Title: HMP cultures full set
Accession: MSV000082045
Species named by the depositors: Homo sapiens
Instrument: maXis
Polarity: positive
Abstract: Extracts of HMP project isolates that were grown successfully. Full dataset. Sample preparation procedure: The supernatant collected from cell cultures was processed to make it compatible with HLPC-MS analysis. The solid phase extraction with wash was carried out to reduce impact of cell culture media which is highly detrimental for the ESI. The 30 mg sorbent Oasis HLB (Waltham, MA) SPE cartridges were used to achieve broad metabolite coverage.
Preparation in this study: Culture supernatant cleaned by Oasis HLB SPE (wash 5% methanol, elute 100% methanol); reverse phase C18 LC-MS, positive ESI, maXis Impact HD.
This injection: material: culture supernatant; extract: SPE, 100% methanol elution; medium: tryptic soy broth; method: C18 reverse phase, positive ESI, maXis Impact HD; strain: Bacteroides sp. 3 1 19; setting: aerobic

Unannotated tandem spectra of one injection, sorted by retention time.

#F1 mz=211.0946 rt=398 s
m/z (Th)	86.0699	95.0253	98.0290	114.0578	151.0033	154.0361	183.1055	185.1186	211.0913
I(rel)	30	6	10	5	7	11	19	5	100

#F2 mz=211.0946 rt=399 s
m/z (Th)	81.0178	86.0702	98.0327	114.0502	114.0636	122.0284	126.0396	183.1060	193.1093	211.0973
I(rel)	8	8	12	6	7	5	5	12	10	100

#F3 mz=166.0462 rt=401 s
m/z (Th)	84.9340	95.0457	103.0209	120.0492	121.0528	131.0103	149.0207	166.0501
I(rel)	3	3	2	100	5	3	12	14

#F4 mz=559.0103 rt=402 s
m/z (Th)	224.0161	225.0147	226.9710	299.9977	301.0005	356.9910	372.0291	373.0175	374.9956	559.0114
I(rel)	2	2	3	3	4	6	3	6	3	100

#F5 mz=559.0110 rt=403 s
m/z (Th)	161.9784	206.9891	224.9931	225.9993	298.9921	356.9878	357.9865	373.0161	374.0104	559.0110
I(rel)	6	6	11	6	6	7	7	9	7	100

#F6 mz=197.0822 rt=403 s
m/z (Th)	84.0176	84.0540	113.0419	120.9252	121.0346	143.9357	154.0324	154.0479	169.0876	197.0830
I(rel)	10	11	11	4	6	7	9	7	6	100

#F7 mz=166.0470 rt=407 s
m/z (Th)	91.0257	94.9672	103.0256	107.0203	120.0488	121.0555	125.9295	131.0160	149.0193	166.0469
I(rel)	4	3	14	5	100	5	3	7	6	28

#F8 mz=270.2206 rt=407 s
m/z (Th)	110.0365	127.0881	155.0392	157.0604	163.0425	202.0624	211.0784	230.0900	233.1121	270.2218
I(rel)	6	11	5	5	10	8	6	7	7	100

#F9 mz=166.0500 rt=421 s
m/z (Th)	103.0283	120.0514	121.0565	148.0539	149.0215	166.0510
I(rel)	10	100	11	3	4	21

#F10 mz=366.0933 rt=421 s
m/z (Th)	136.0412	137.0517	156.8624	194.0298	203.0586	207.0648	223.1111	233.0866	251.1040	261.0617
I(rel)	38	11	12	14	100	12	32	13	26	13

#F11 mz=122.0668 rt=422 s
m/z (Th)	83.0344	98.9231	101.9841	105.0152	105.0429	106.0462	122.0653
I(rel)	3	2	2	6	100	11	44

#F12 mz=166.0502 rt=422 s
m/z (Th)	79.0360	83.0369	103.0257	104.0290	107.0218	118.0359	120.0503	121.0555	149.0263	166.0508
I(rel)	4	3	14	3	4	3	100	11	3	27

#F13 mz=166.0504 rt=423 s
m/z (Th)	79.0291	93.0450	103.0272	107.0274	120.0508	121.0555	166.0511
I(rel)	4	4	4	5	100	16	31

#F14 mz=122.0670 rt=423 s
m/z (Th)	79.0328	98.9812	105.0425	106.0463	109.9921	122.0658
I(rel)	3	4	100	13	4	30

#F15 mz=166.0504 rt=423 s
m/z (Th)	103.0285	118.9438	120.0509	121.0538	125.9574	131.0136	143.9624	150.0303	166.0518
I(rel)	5	2	100	11	4	6	3	3	17

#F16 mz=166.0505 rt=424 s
m/z (Th)	103.0279	120.0523	121.0533	132.0222	138.0586	139.0920	140.0931	149.0313	166.0479
I(rel)	14	100	13	5	4	3	8	10	23

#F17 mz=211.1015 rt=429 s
m/z (Th)	86.0740	98.0351	115.9739	138.1029	155.0543	165.0180	183.1109	211.1035
I(rel)	5	23	10	11	7	6	5	100

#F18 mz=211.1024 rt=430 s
m/z (Th)	95.0248	111.0330	127.0555	166.1005	170.1520	171.9090	183.1115	194.0824	211.1031
I(rel)	9	11	13	9	11	9	17	11	100

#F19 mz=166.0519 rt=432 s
m/z (Th)	79.0246	103.0289	104.0295	105.0403	120.0518	121.0529	149.0274	166.0525
I(rel)	4	16	4	6	100	6	6	15

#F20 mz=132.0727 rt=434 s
m/z (Th)	86.0737	97.1037	97.9769	100.0003	105.9898	115.9370	116.9549	121.9385	132.0723
I(rel)	100	12	9	6	11	15	10	7	54

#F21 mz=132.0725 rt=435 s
m/z (Th)	86.0734	96.9814	99.9866	110.9922	117.9245	132.0752
I(rel)	100	5	17	10	6	15

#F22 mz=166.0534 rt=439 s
m/z (Th)	79.0301	84.0644	93.0392	103.0306	119.0580	120.0540	121.0562	125.0504	149.0320	166.0527
I(rel)	10	6	4	11	4	100	11	5	7	8

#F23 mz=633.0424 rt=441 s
m/z (Th)	224.9991	269.9295	300.0103	301.0139	356.0139	357.0005	371.0407	373.0394	448.0419	633.0422
I(rel)	3	2	3	2	2	2	2	3	3	100

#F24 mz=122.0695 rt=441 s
m/z (Th)	79.0350	103.0293	105.0080	105.0455	106.0513	115.9385	122.0702
I(rel)	8	10	3	100	5	3	21

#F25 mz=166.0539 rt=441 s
m/z (Th)	103.0297	106.0471	120.0542	121.0027	121.0595	124.0599	138.0794	148.9954	166.0537
I(rel)	10	3	100	2	12	2	3	2	37

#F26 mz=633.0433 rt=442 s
m/z (Th)	162.8738	225.0138	227.0044	297.0282	300.0214	301.0042	355.0127	357.0096	373.0370	633.0434
I(rel)	2	4	2	3	2	2	3	6	2	100

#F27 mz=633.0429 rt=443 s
m/z (Th)	205.0858	225.0011	233.1040	299.0422	301.0208	373.0356	434.0100	447.0423	462.5598	633.0451
I(rel)	3	4	3	3	3	9	3	4	3	100

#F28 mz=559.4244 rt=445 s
m/z (Th)	138.0301	145.0705	162.8673	192.8607	224.8415	293.3542	358.9919	474.2637	509.0618	559.4248
I(rel)	3	3	3	2	2	3	4	3	2	100

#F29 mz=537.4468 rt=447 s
m/z (Th)	219.0735	274.0357	281.2481	282.2311	283.2334	284.2400	299.2527	300.2598	537.4478
I(rel)	2	3	15	100	22	4	37	8	21

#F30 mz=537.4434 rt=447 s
m/z (Th)	85.0807	180.8605	228.0795	281.2460	282.2301	283.2375	299.2545	300.2581	535.3824	537.4456
I(rel)	3	4	3	22	100	13	56	5	4	45

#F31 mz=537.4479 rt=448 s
m/z (Th)	129.0754	175.0450	281.2476	282.2300	283.2305	299.2559	300.2602	440.6702	519.4434	537.4483
I(rel)	4	3	26	100	32	50	15	2	2	27

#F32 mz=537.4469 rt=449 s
m/z (Th)	281.2497	282.2292	283.2333	299.2545	300.2561	301.2613	339.1914	458.4590	519.4399	537.4536
I(rel)	25	100	15	38	11	3	2	2	3	29

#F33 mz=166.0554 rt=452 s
m/z (Th)	79.0337	83.0305	102.0241	103.0306	120.0553	121.0558	124.0634	131.0204	143.9669	166.0563
I(rel)	8	3	6	15	100	3	3	6	3	17

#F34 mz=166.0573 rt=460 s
m/z (Th)	93.0473	103.0296	120.0561	121.0599	124.0698	131.0254	139.1012	149.0331	166.0576
I(rel)	3	4	100	19	5	6	3	6	36

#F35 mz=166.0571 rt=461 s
m/z (Th)	79.0353	93.0482	103.0326	107.0275	120.0192	120.0554	121.0588	124.0636	149.0292	166.0592
I(rel)	6	3	12	3	2	100	8	3	7	33

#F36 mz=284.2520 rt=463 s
m/z (Th)	235.8560	238.8381	245.0875	251.8757	261.8450	261.8797	267.1115	267.2485	282.1362	284.2528
I(rel)	7	6	9	8	7	10	5	6	7	100

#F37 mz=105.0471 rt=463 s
m/z (Th)	79.0339	103.0307	105.0468
I(rel)	27	9	100

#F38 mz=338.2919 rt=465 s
m/z (Th)	83.0649	95.0649	97.0431	109.0785	111.0907	114.0680	149.1112	167.1171	321.2618	338.2921
I(rel)	14	8	6	9	7	13	7	6	13	100

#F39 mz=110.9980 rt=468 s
m/z (Th)	78.9777	87.9838	96.9878	97.9878	99.9362	100.0407	100.1046	102.9348	105.9930	108.8858
I(rel)	9	35	100	18	8	9	4	4	67	4

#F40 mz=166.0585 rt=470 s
m/z (Th)	103.0365	107.0517	114.9275	120.0574	121.0580	124.0575	131.0318	149.0342	166.0619
I(rel)	5	3	3	100	11	4	3	7	13

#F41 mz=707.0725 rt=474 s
m/z (Th)	223.0311	226.0101	226.9929	284.9702	297.0359	355.0130	373.0497	563.4280	564.4335	707.0699
I(rel)	4	4	3	3	5	3	6	23	5	100

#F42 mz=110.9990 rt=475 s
m/z (Th)	74.9105	78.9779	87.9839	88.9812	96.8685	96.9902	97.9930	99.9917	105.9930	107.9905
I(rel)	10	12	56	12	10	100	20	13	67	11

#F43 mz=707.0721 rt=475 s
m/z (Th)	223.0287	225.0097	299.0176	355.0264	356.0172	357.0184	373.0506	563.4250	564.4310	707.0711
I(rel)	4	4	5	4	4	4	9	10	5	100

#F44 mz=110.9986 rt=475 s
m/z (Th)	78.9793	87.9827	96.9902	97.9903	98.9923	105.9963	106.9887	107.9874
I(rel)	25	46	100	23	20	20	28	17

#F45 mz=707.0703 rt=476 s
m/z (Th)	214.9541	223.0437	225.0164	299.0192	373.0443	563.4288	564.4291	564.4760	565.4274	707.0759
I(rel)	4	4	5	8	8	40	10	8	5	100

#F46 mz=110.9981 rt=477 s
m/z (Th)	83.9783	87.9866	88.9836	96.9901	97.9886	105.9954	106.0556
I(rel)	8	36	10	100	8	31	5

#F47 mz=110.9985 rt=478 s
m/z (Th)	78.9774	87.9823	89.9812	96.9893	97.9867	102.9228	105.9936
I(rel)	14	15	12	100	14	5	50

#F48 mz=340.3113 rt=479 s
m/z (Th)	83.0643	88.0549	97.0423	123.0547	229.0881	231.0842	248.1190	296.2265	338.2992	340.3107
I(rel)	9	21	8	8	7	7	9	8	8	100

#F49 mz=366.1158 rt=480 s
m/z (Th)	115.9402	136.0498	137.0597	178.1191	203.0750	229.1246	233.0910	251.1161	261.0964	348.1031
I(rel)	14	41	13	14	100	24	24	26	13	14

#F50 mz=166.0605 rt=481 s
m/z (Th)	102.9453	103.0333	116.9412	120.0088	120.0585	124.0669	125.0681	142.9449	166.0613
I(rel)	3	6	5	4	100	9	11	5	27

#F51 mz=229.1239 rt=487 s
m/z (Th)	129.0875	148.0285	151.0874	171.9494	175.1151	181.0707	183.0853	183.1215	212.0503	229.1267
I(rel)	14	11	7	15	10	32	13	28	11	100

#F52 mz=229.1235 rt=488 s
m/z (Th)	82.0074	86.0760	87.0217	163.0980	167.0350	181.0737	184.8560	193.1342	211.0799	229.1255
I(rel)	11	9	9	11	9	11	8	4	7	100

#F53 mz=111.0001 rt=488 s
m/z (Th)	87.9855	96.9911	97.0829	97.9896	99.9915	105.9795	105.9948
I(rel)	71	100	6	17	8	9	18

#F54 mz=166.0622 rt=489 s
m/z (Th)	93.0608	107.0295	119.0525	120.0607	121.0632	125.0696	131.0313	149.0348	166.0633
I(rel)	2	6	3	100	8	3	8	13	46

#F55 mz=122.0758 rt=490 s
m/z (Th)	77.0128	79.0378	103.0322	105.0505	106.0546	122.0753
I(rel)	2	4	2	100	12	29

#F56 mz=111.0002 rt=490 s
m/z (Th)	87.9849	88.9827	93.9188	96.9921	97.9883	98.9388	99.9911	101.9102	105.9951	109.1177
I(rel)	33	25	11	30	28	13	25	9	100	10

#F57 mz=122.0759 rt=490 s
m/z (Th)	79.0398	94.0473	103.0310	105.0499	106.0526	122.0747
I(rel)	5	3	7	100	11	36

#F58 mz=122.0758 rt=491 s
m/z (Th)	79.0373	105.0511	106.0540	122.0753
I(rel)	2	100	3	34

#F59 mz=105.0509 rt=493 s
m/z (Th)	79.0339	103.0271	105.0495
I(rel)	16	15	100

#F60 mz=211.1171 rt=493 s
m/z (Th)	86.0694	108.0602	109.0568	118.9201	138.0300	138.1060	155.1340	170.1733	183.1275	211.1169
I(rel)	14	8	9	7	6	7	5	7	10	100

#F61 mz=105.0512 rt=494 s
m/z (Th)	77.0171	79.0354	103.0268	105.0516
I(rel)	5	10	4	100

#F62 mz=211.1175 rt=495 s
m/z (Th)	83.0683	131.0397	132.0852	137.0916	151.1208	153.0447	156.0586	159.0707	193.1382	211.1176
I(rel)	7	7	10	7	9	8	13	8	8	100

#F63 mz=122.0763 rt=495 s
m/z (Th)	79.0374	82.0133	105.0504	106.0539	122.0750
I(rel)	7	3	100	5	14

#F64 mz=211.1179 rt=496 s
m/z (Th)	86.0805	95.0600	96.0239	97.0825	98.0423	114.0738	152.0966	183.1259	193.1138	211.1191
I(rel)	5	5	12	10	17	9	8	10	9	100

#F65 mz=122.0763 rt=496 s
m/z (Th)	79.0383	96.0277	105.0504	106.0550	107.1050	122.0789
I(rel)	5	3	100	14	3	11

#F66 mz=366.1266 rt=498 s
m/z (Th)	91.0371	162.9789	201.0847	203.0764	227.9337	233.0997	251.1260	262.0946	364.1306	366.1248
I(rel)	9	10	10	100	10	20	14	12	10	9

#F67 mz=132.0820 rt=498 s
m/z (Th)	86.0317	86.0787	87.0788	111.0013	120.0132	132.0829
I(rel)	6	100	5	11	3	37

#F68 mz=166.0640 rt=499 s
m/z (Th)	80.9293	103.0357	107.0295	120.0609	121.0624	122.0164	124.0614	149.0304
I(rel)	3	14	4	100	16	5	3	3

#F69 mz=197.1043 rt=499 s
m/z (Th)	120.0602	124.0208	138.9267	143.0371	197.1030
I(rel)	20	8	6	6	100

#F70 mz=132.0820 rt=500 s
m/z (Th)	86.0796	87.0805	87.9900	104.0400	106.0023	132.0812
I(rel)	100	12	8	10	6	32

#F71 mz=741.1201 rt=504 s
m/z (Th)	167.0314	225.0165	239.0665	284.9793	299.0290	300.0320	301.0258	355.0332	358.9921	429.0472
I(rel)	46	23	40	16	100	27	18	30	43	28

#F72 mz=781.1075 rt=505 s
m/z (Th)	223.0390	225.0183	285.9848	299.0310	355.0334	356.0275	371.0635	372.0636	373.0586	781.1077
I(rel)	6	8	5	5	5	6	8	8	9	100

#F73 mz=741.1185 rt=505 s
m/z (Th)	167.0333	225.0198	239.0691	240.0679	299.0324	300.0257	344.9436	358.9916	414.9918	429.0439
I(rel)	40	49	34	26	100	65	29	59	46	25

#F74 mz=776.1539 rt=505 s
m/z (Th)	167.0307	223.0387	225.0184	284.9760	297.0520	299.0319	326.9261	355.0349	371.0586	445.0725
I(rel)	43	100	44	68	40	92	41	42	99	62

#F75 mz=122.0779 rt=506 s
m/z (Th)	103.0394	105.0528	106.0530	117.9452	122.0786
I(rel)	4	100	3	2	33

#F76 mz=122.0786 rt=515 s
m/z (Th)	95.0332	105.0536	106.0572	122.0784
I(rel)	3	100	6	31

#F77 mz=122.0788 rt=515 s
m/z (Th)	79.0372	95.0281	105.0528	106.0580	122.0774
I(rel)	5	2	100	5	26

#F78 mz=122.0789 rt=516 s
m/z (Th)	103.0335	105.0287	105.0528	106.0603	122.0795
I(rel)	2	3	100	2	27

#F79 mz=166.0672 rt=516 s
m/z (Th)	105.0285	106.0537	107.0312	120.0638	121.0645	123.0632	131.0300	137.1162	149.0437	166.0661
I(rel)	3	3	5	100	11	4	4	2	6	25

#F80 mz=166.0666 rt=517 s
m/z (Th)	79.0453	103.0372	119.9014	119.9897	120.0638	121.0667	124.0691	131.0295	149.0408	166.0697
I(rel)	3	8	4	4	100	20	8	5	6	14

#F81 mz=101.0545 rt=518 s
m/z (Th)	100.4832	101.0545
I(rel)	11	100

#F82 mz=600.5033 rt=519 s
m/z (Th)	278.2574	279.2643	296.2669	314.2771	564.4872	565.4932	582.4969	583.4979	584.4993	600.5054
I(rel)	46	8	24	10	62	12	100	41	8	30

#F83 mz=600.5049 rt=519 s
m/z (Th)	278.2574	279.2607	296.2671	314.2802	546.4774	564.4872	565.4873	582.4970	583.4988	600.5050
I(rel)	39	15	16	9	11	42	19	100	39	39

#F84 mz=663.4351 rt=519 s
m/z (Th)	284.7902	334.2010	384.1112	403.2368	421.2241	576.4073	577.4037	602.4417	646.4230	663.4321
I(rel)	4	12	4	5	13	11	6	6	5	100

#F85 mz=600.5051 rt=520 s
m/z (Th)	278.2575	279.2607	296.2698	546.4855	564.4854	565.4879	582.4392	582.4968	583.5004	600.5038
I(rel)	34	7	5	9	34	13	6	100	29	35

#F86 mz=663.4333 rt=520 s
m/z (Th)	184.8632	284.7898	327.0471	359.2348	421.2311	422.2272	576.4121	607.3351	645.4308	663.4340
I(rel)	4	4	6	4	15	4	7	7	4	100

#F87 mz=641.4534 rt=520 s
m/z (Th)	106.0318	145.0428	237.1979	294.2143	295.2179	308.2324	312.2265	399.2501	400.2530	624.4561
I(rel)	48	27	19	100	31	22	22	14	16	14

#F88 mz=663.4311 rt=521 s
m/z (Th)	128.0157	403.2221	421.2274	439.1684	523.4327	576.4075	607.3341	608.3541	661.3993	663.4394
I(rel)	7	12	14	10	5	12	5	5	7	100

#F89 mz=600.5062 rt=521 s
m/z (Th)	129.0844	147.9839	278.2601	294.2951	296.2683	564.4705	565.4902	582.4994	583.4975	584.4977
I(rel)	17	15	34	17	31	34	20	100	34	33

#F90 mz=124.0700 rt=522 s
m/z (Th)	84.0413	106.0581	124.0712
I(rel)	5	13	100

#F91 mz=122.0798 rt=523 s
m/z (Th)	96.0280	104.0346	105.0537	106.0536	122.0800
I(rel)	3	4	100	7	37

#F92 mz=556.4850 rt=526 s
m/z (Th)	95.0703	252.2448	268.2463	270.2549	284.7913	288.2713	520.4666	538.4764	539.4787	556.4836
I(rel)	10	13	9	29	6	10	17	100	24	43

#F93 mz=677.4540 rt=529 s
m/z (Th)	348.2315	417.2378	435.2449	533.4102	538.4846	539.4749	590.4232	591.4358	659.4447	677.4523
I(rel)	2	3	15	4	12	3	5	4	3	100

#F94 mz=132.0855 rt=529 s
m/z (Th)	86.0820	88.9884	96.9922	105.0390	106.0009	121.9551	132.0849
I(rel)	100	10	7	4	8	4	58

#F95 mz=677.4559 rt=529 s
m/z (Th)	128.0166	417.2370	435.2581	538.4844	539.4875	590.4305	591.4278	659.4462	675.4045	677.4542
I(rel)	4	3	10	3	2	11	3	3	3	100

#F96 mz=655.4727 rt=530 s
m/z (Th)	106.0353	145.0458	251.2203	280.2380	308.2344	309.2333	326.2416	395.2583	413.2692	637.4642
I(rel)	26	30	20	22	100	22	39	39	41	34

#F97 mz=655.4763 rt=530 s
m/z (Th)	106.0342	145.0459	251.2147	280.2406	308.2342	309.2370	326.2424	395.2591	413.2673	637.4695
I(rel)	30	17	18	18	100	16	31	28	33	18

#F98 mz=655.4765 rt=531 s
m/z (Th)	106.0353	145.0441	251.2161	308.2340	309.2380	326.2421	330.2385	395.2594	413.2691	637.4684
I(rel)	24	18	16	100	22	28	17	22	34	23

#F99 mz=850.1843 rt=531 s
m/z (Th)	223.0432	225.0219	284.9868	299.0367	355.0431	356.0410	359.0009	371.0725	372.0735	445.0879
I(rel)	39	57	57	59	79	27	39	100	34	48

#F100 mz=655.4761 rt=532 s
m/z (Th)	106.0348	251.2148	280.2408	308.2337	309.2371	326.2426	330.2390	395.2602	413.2693	637.4677
I(rel)	23	15	15	100	22	28	16	23	32	21
